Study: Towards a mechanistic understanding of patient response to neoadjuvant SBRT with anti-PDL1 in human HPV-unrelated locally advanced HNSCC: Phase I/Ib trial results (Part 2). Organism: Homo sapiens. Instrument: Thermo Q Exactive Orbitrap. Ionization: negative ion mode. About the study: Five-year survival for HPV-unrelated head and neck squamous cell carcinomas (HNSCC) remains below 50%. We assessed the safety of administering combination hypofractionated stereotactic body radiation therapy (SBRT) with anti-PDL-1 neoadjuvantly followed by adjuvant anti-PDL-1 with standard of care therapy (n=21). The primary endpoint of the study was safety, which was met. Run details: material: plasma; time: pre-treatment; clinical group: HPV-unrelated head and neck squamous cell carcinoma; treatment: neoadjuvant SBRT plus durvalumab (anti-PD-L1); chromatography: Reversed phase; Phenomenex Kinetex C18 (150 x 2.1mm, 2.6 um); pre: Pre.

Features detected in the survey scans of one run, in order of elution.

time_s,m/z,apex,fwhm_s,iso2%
42,109.985,2.3e4,5,-
43,213.085,1.6e5,7,-
43,526.917,1.5e5,4,-
43,210.962,1.4e5,6,-
43,646.919,1.3e5,3,-
43,660.934,1.3e5,4,-
43,534.926,1.3e5,4,-
43,674.950,1.1e5,4,-
43,444.914,1.1e5,3,-
43,359.999,1.1e5,5,-
43,540.933,1.1e5,4,-
43,376.927,1.1e5,5,-
43,458.930,1.0e5,5,-
43,608.921,1.0e5,4,-
43,390.943,9.9e4,5,-
43,630.945,9.6e4,4,-
43,512.902,9.6e4,4,-
43,688.966,9.0e4,4,-
43,594.905,9.0e4,4,-
43,644.960,8.9e4,4,-
43,362.911,8.3e4,5,-
43,662.893,8.2e4,3,-
43,728.922,7.9e4,4,-
43,676.909,7.6e4,4,-
43,648.877,6.3e4,4,-
43,271.070,6.0e4,4,-
43,622.936,6.0e4,5,-
43,130.956,5.9e4,9,-
43,199.069,5.8e4,7,-
43,456.910,5.6e4,6,-
43,472.883,5.4e4,6,-
43,308.940,5.3e4,5,-
43,742.937,5.3e4,3,-
43,170.118,4.8e4,4,-
43,712.948,4.7e4,3,-
43,294.924,4.7e4,4,-
43,554.886,4.6e4,3,-
43,730.881,4.6e4,3,-
43,622.874,4.5e4,3,-
43,173.103,4.2e4,12,-
43,281.073,4.1e4,3,-
43,538.913,4.1e4,3,-
43,744.896,4.0e4,3,-
43,368.985,4.0e4,4,-
43,782.894,3.9e4,3,-
43,458.868,3.9e4,4,-
43,726.963,3.8e4,3,-
43,636.890,3.7e4,3,-
43,758.912,3.4e4,3,-
43,810.925,3.4e4,3,-
43,582.918,3.2e4,3,-
43,308.979,3.0e4,2,-
43,444.954,3.0e4,3,-
43,606.900,3.0e4,3,-
43,568.964,3.0e4,3,-
43,796.909,2.9e4,3,-
43,650.905,2.9e4,3,-
43,457.976,2.8e4,3,-
43,620.915,2.8e4,3,-
43,286.997,2.8e4,4,-
43,566.944,2.7e4,2,-
43,352.921,2.7e4,3,-
43,296.890,2.6e4,3,-
43,610.879,2.5e4,2,-
43,157.993,2.3e4,4,-
43,416.922,2.2e4,4,-
43,196.992,2.2e4,3,-
43,502.873,2.1e4,2,-
43,632.903,1.2e5,3,-
43,399.955,4.0e4,4,-
43,756.953,3.5e4,3,-
43,698.933,3.5e4,3,-
43,608.859,3.2e4,3,-
43,390.919,2.2e4,4,-
43,556.845,2.1e4,3,-
43,292.087,2.5e4,3,-
43,772.927,2.1e4,2,-
44,616.929,9.0e4,3,-
44,714.906,6.4e4,3,-
44,716.864,4.2e4,4,-
44,684.917,3.4e4,3,-
44,335.047,2.8e4,4,-
44,664.851,2.5e4,3,-
44,406.893,2.5e4,3,-
44,550.900,1.5e5,4,-
44,548.942,1.4e5,4,-
44,430.899,8.8e4,4,-
44,580.889,7.9e4,5,-
44,602.914,7.3e4,3,-
44,700.891,5.4e4,3,-
44,348.935,3.1e4,4,-
44,620.846,3.1e4,4,-
44,754.863,2.4e4,2,-
44,596.863,2.3e4,4,-
44,670.903,2.3e4,2,-
44,690.862,2.0e4,3,-
45,452.923,1.7e5,4,-
45,468.897,1.5e5,4,-
45,196.946,1.1e5,8,-
45,618.888,1.1e5,4,-
45,498.886,9.5e4,4,-
45,536.884,9.1e4,4,-
45,566.874,8.5e4,4,-
45,348.896,7.7e4,4,-
45,484.871,7.4e4,4,-
45,322.893,7.1e4,7,-
45,520.910,6.9e4,4,-
45,416.883,6.9e4,4,-
45,187.006,6.0e4,4,-
45,634.862,5.9e4,4,-
45,604.872,5.0e4,3,-
45,686.876,4.5e4,3,-
45,390.881,4.4e4,4,-
45,588.898,4.0e4,3,-
45,702.850,3.9e4,3,-
45,280.908,3.8e4,5,-
45,442.894,3.5e4,4,-
45,770.836,3.1e4,2,-
45,349.060,2.6e4,3,-
45,324.890,2.6e4,5,-
45,672.861,2.2e4,2,-
45,688.834,2.0e4,2,-
45,592.884,2.0e4,3,-
45,338.888,1.8e4,5,-
45,470.892,1.7e4,3,-
45,374.906,5.8e4,4,-
45,552.858,5.0e4,4,-
45,526.856,2.6e4,4,-
45,331.000,2.4e4,4,-
45,642.849,3.4e4,2,-
45,656.863,2.5e4,3,-
45,402.905,2.1e4,4,-
45,518.931,2.0e4,2,-
45,726.811,1.7e4,2,-
45,672.835,1.4e4,2,-
46,588.876,3.4e4,3,-
46,658.822,2.1e4,2,-
46,604.849,1.5e4,2,-
46,450.944,1.5e4,2,-
46,234.981,1.1e5,3,-
46,316.984,6.2e4,4,-
46,440.902,4.4e4,3,-
46,522.847,3.9e4,3,-
46,574.861,3.7e4,3,-
46,454.917,3.5e4,3,-
46,438.943,3.3e4,3,-
46,384.971,3.0e4,4,-
46,558.887,2.7e4,2,-
46,400.945,2.5e4,3,-
46,572.902,2.1e4,2,-
47,302.969,1.5e5,3,-
47,354.925,1.4e5,3,-
47,356.941,9.7e4,3,-
47,372.914,8.3e4,3,-
47,438.886,8.1e4,3,-
47,422.912,6.9e4,3,-
47,370.956,6.6e4,3,-
47,318.943,6.6e4,3,-
47,368.940,6.6e4,3,-
47,278.924,6.5e4,3,-
47,506.873,6.4e4,3,-
47,386.930,5.0e4,3,-
47,490.900,4.8e4,3,-
47,424.928,4.8e4,3,-
47,452.902,4.4e4,3,-
47,436.928,4.0e4,3,-
47,590.835,3.6e4,2,-
47,520.889,3.5e4,3,-
47,388.888,3.5e4,3,-
47,504.915,3.3e4,3,-
47,454.860,3.3e4,3,-
47,462.905,2.7e4,2,-
47,428.857,2.7e4,3,-
47,546.866,2.6e4,2,-
47,346.911,2.5e4,3,-
47,496.845,2.4e4,2,-
47,536.863,2.2e4,2,-
47,614.855,2.1e4,2,-
47,382.956,2.1e4,3,-
47,292.940,2.0e4,3,-
47,534.904,1.9e4,2,-
47,456.875,1.9e4,2,-
47,314.969,1.9e4,4,-
47,189.016,1.8e4,2,-
47,468.876,1.8e4,2,-
47,480.871,1.8e4,2,-
47,562.841,1.6e4,2,-
47,398.930,1.5e4,2,-
47,330.943,1.4e4,3,-
47,304.927,1.3e5,3,-
47,370.899,1.1e5,3,-
47,236.939,1.1e5,3,-
47,326.930,8.4e4,3,-
47,300.953,7.7e4,4,-
47,410.891,5.5e4,2,-
47,318.885,5.4e4,3,-
47,187.097,5.3e4,2,-
47,316.927,5.1e4,4,-
47,394.917,5.0e4,2,-
47,384.915,4.9e4,3,-
